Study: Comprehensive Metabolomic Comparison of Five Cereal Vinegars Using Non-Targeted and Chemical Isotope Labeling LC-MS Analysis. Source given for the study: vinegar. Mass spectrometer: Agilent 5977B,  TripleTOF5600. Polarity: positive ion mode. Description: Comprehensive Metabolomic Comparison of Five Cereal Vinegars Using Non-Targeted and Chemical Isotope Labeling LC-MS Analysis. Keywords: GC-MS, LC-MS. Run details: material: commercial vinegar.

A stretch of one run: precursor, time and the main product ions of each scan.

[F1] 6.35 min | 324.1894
86.100	64
105.074	106
112.035	109
115.958	74
126.944	116
140.064	122
149.021	999
154.084	192
162.058	175
165.098	132
201.044	341
211.101	897
211.113	596
220.042	102
225.138	206
262.095	111
263.132	167
279.084	516

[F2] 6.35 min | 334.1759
84.082	286
91.053	251
103.058	59
120.080	286
128.061	66
142.086	418
175.087	180
186.135	186
203.073	83
213.115	85
231.144	178
231.155	59
241.132	121
252.061	93
259.140	999
276.159	130
276.166	194
286.157	313

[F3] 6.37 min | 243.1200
67.056	55
70.068	168
72.078	57
86.093	62
115.062	107
128.047	76
151.089	780
153.041	248
168.922	347
169.077	999
197.059	375
197.070	703
225.070	100
225.081	200
243.121	417

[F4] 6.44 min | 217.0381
55.060	322
55.938	162
56.968	286
69.073	270
81.036	49
81.072	146
84.961	999
91.056	52
111.042	171
116.054	117
125.029	91
128.059	460
135.018	126
136.028	63
148.031	132
155.061	202
175.046	502
188.095	297

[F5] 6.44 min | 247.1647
55.056	134
56.051	120
56.056	87
57.036	83
72.083	918
74.062	466
84.047	95
110.096	129
127.127	73
128.099	59
129.104	59
146.120	999
155.120	105
157.044	244
173.130	603
201.085	55
201.119	55
247.162	82

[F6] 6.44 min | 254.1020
60.046	111
77.038	47
78.031	95
88.039	34
103.056	146
106.050	259
122.058	616
140.004	43
162.047	92
167.076	186
180.070	531
193.089	999
194.097	576
208.105	207
208.119	259
236.122	718
236.133	660

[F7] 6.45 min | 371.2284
70.069	98
72.082	93
73.048	297
129.102	87
144.101	95
178.963	103
201.119	149
205.015	75
207.030	62
222.936	128
248.989	218
250.967	608
256.172	81
265.025	230
266.998	999
268.978	79
281.055	352
355.071	310

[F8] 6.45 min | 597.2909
70.068	329
129.058	151
130.053	116
181.099	233
223.077	165
226.119	140
229.155	201
230.156	228
240.098	137
241.100	186
242.151	138
244.127	565
245.115	999
245.140	111
369.158	213
373.171	94
389.191	122
597.289	173

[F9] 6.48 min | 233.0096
70.070	21
78.038	45
104.050	130
106.031	26
117.065	28
122.025	75
123.036	99
143.059	61
145.078	98
147.072	31
148.040	326
149.040	167
150.054	546
161.107	60
175.044	56
177.066	102
189.065	281
190.076	999

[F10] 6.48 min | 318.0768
55.939	415
70.069	354
72.082	718
86.099	637
114.088	734
132.109	304
142.981	316
146.069	255
156.959	331
158.002	830
159.115	999
176.011	350
197.128	297
219.132	704
236.097	325
250.050	418
276.133	351
283.055	267

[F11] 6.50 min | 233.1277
78.034	105
104.047	95
106.065	41
123.032	77
143.058	83
148.038	324
149.048	157
150.053	833
158.079	37
165.059	51
175.048	66
175.054	39
189.063	300
189.072	54
190.073	930
190.114	143
204.103	57
233.127	999

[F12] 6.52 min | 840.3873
70.068	18
136.078	20
181.088	26
209.095	12
226.110	55
226.122	10
233.136	26
244.132	165
278.154	65
389.179	38
389.194	25
452.192	41
452.228	27
469.230	116
469.249	163
486.223	156
597.268	326
840.388	999

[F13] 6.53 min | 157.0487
56.972	24
67.017	26
68.024	40
69.039	148
70.945	109
72.941	14
95.009	32
142.024	183
157.048	999

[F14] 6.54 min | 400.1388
70.064	26
119.044	28
120.081	19
149.063	17
173.079	19
174.093	45
176.046	15
176.106	28
186.090	35
188.102	16
198.081	16
216.105	31
220.094	109
244.098	999
257.099	19
306.098	15
382.125	56
400.134	311

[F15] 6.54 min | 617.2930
70.066	39
120.083	41
130.052	34
148.061	26
181.098	50
217.133	47
226.115	27
244.129	117
245.115	147
310.150	50
327.189	23
355.168	72
355.201	24
373.115	23
373.185	78
374.131	31
470.230	32
617.289	999

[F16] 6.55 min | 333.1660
56.055	65
69.076	96
71.074	29
84.046	79
86.098	432
102.058	187
130.053	238
137.060	54
148.052	99
148.063	309
152.054	29
158.117	999
186.095	47
186.106	79
186.123	47
194.993	81
288.179	39
315.135	82

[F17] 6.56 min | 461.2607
86.097	298
87.059	44
128.110	36
148.058	86
173.127	701
201.111	67
201.123	279
217.116	23
261.138	999
314.192	84
369.126	30

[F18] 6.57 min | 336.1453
81.047	55
86.099	189
103.057	138
120.055	72
120.079	999
129.068	65
130.065	125
136.050	51
154.062	196
156.079	104
165.085	79
166.068	102
171.087	69
182.060	95
233.167	466
261.164	71
291.127	60
318.144	125

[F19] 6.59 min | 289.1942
55.056	253
56.062	139
70.068	91
72.082	999
73.087	266
86.099	262
87.100	202
98.060	107
126.052	115
132.106	200
133.105	201
143.120	115
144.117	173
158.099	136
172.060	181
189.127	190
190.126	356
272.186	198

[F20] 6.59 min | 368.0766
70.067	111
83.048	48
84.044	97
86.098	999
132.007	61
137.059	248
142.069	252
144.087	48
149.021	32
174.028	262
182.068	143
254.108	84
273.110	44
368.074	101

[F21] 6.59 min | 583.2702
70.066	66
195.085	52
196.058	12
227.104	207
245.112	999
247.104	52
306.123	44
339.169	154
359.173	63
388.120	49
566.256	258
583.268	252

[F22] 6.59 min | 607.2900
105.071	126
165.035	95
192.087	102
216.096	181
216.108	36
217.098	507
249.092	39
263.129	199
263.148	120
264.129	40
279.143	82
344.153	228
345.150	434
374.167	71
607.291	999

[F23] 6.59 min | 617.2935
70.069	69
120.080	59
130.049	33
147.077	37
198.134	36
209.094	28
217.136	70
226.123	38
227.100	60
244.131	112
245.113	186
355.170	123
373.176	95
373.200	31
374.156	43
470.227	97
599.260	35
617.288	999

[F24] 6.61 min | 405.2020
86.098	33
146.057	57
147.076	14
159.096	60
181.139	16
187.106	48
200.112	17
202.126	76
241.012	37
243.125	55
243.148	999
307.113	21
341.153	55
359.137	45
360.147	67
387.165	174
387.213	93
405.204	994

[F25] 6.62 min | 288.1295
53.042	22
55.057	231
57.060	33
72.083	999
86.097	400
129.101	101
132.101	282
143.071	37
143.117	278
151.074	26
157.096	84
158.096	64
171.113	36
189.122	322
196.073	29
199.105	28
200.112	44
243.163	22

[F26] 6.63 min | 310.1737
56.967	78
65.042	36
70.068	74
84.046	61
101.058	30
120.081	32
137.022	52
174.094	19
178.053	20
187.073	61
197.090	505
207.108	42
292.156	101
310.170	999

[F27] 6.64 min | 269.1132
56.967	382
72.941	136
77.036	187
81.036	192
82.982	145
91.058	152
105.071	164
112.994	424
130.999	999
135.055	124
137.017	125
155.969	66
177.008	283
196.979	149

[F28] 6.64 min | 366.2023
81.031	22
91.054	250
120.079	478
178.053	100
195.116	330
245.125	195
291.126	127
291.143	85
304.174	43
304.186	87
348.136	325
348.155	999
366.206	929

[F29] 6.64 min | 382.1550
70.067	142
86.100	79
91.059	81
98.030	252
136.077	735
147.013	411
211.015	370
223.103	633
253.090	270
265.054	414
282.154	427
283.135	571
283.152	999
293.123	435
310.188	149
341.072	626
364.141	162

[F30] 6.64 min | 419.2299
70.067	264
71.085	354
72.085	201
116.066	57
120.076	230
136.076	61
144.075	631
149.023	705
173.101	207
194.996	73
199.086	296
353.106	296
355.154	297
401.120	999
